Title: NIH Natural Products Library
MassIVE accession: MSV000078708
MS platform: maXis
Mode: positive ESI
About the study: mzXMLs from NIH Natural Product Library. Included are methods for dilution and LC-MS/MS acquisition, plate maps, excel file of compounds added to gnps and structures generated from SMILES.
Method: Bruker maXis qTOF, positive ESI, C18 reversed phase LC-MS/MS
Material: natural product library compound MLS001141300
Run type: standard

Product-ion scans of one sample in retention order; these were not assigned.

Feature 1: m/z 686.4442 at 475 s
(251.0977 15),
(252.8765 17),
(305.1428 19),
(347.7839 14),
(351.2965 17),
(401.0061 18),
(570.4722 16),
(682.9313 18),
(684.4699 14),
(686.4463 100)

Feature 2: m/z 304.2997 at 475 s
(143.8289 35),
(212.2367 100),
(213.2423 21),
(221.8578 17),
(231.0915 26),
(302.1871 28),
(304.2954 72)

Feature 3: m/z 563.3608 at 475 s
(151.0783 35),
(179.0703 83),
(197.0778 91),
(339.1063 25),
(437.2108 25),
(448.2643 42),
(449.2767 30),
(560.3879 54),
(561.4026 68),
(563.3683 100)

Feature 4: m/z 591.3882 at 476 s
(123.1112 53),
(136.0088 44),
(177.0920 46),
(198.9890 46),
(367.1378 82),
(434.3316 47),
(467.8337 49),
(479.2629 100),
(589.3853 66),
(589.4406 61)

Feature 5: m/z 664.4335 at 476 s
(256.1590 14),
(283.2549 15),
(311.2921 15),
(325.3023 15),
(478.2833 14),
(661.4814 17),
(662.4105 23),
(662.4285 16),
(662.4550 16),
(664.4348 100)

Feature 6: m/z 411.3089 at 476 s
(134.0707 41),
(139.9245 60),
(154.9092 31),
(184.8955 64),
(242.0870 41),
(256.9049 30),
(326.6930 50),
(329.2485 35),
(371.1682 34),
(411.3044 100)

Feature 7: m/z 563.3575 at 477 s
(179.0705 26),
(181.1171 20),
(197.0781 79),
(391.2056 23),
(448.2639 20),
(449.2660 19),
(495.1954 19),
(503.3362 28),
(561.3907 19),
(563.3658 100)

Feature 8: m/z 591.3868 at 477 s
(95.0879 20),
(184.8910 19),
(185.8862 21),
(252.8815 20),
(281.2914 20),
(418.3006 19),
(425.9923 23),
(515.4164 23),
(589.4084 40),
(591.3855 100)

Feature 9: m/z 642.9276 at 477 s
(232.1258 13),
(242.1236 10),
(260.1225 15),
(274.1523 10),
(283.2603 21),
(285.2728 10),
(477.3155 14),
(584.3916 14),
(586.4147 12),
(642.9231 100)

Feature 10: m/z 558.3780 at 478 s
(162.1303 67),
(190.1168 48),
(217.1161 40),
(235.1051 39),
(236.1282 53),
(388.2456 72),
(446.2524 100),
(447.2525 64),
(500.3651 74),
(558.3735 90)

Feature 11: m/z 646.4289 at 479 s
(190.1643 25),
(223.1006 40),
(234.1424 22),
(302.1437 21),
(414.2653 20),
(474.2819 27),
(586.4069 58),
(642.9155 23),
(643.4246 22),
(646.4321 100)

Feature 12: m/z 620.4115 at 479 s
(107.9663 5),
(175.1570 7),
(219.1590 6),
(224.1996 5),
(453.8154 7),
(577.3447 6),
(617.3370 6),
(617.4314 9),
(617.9174 5),
(620.4095 100)
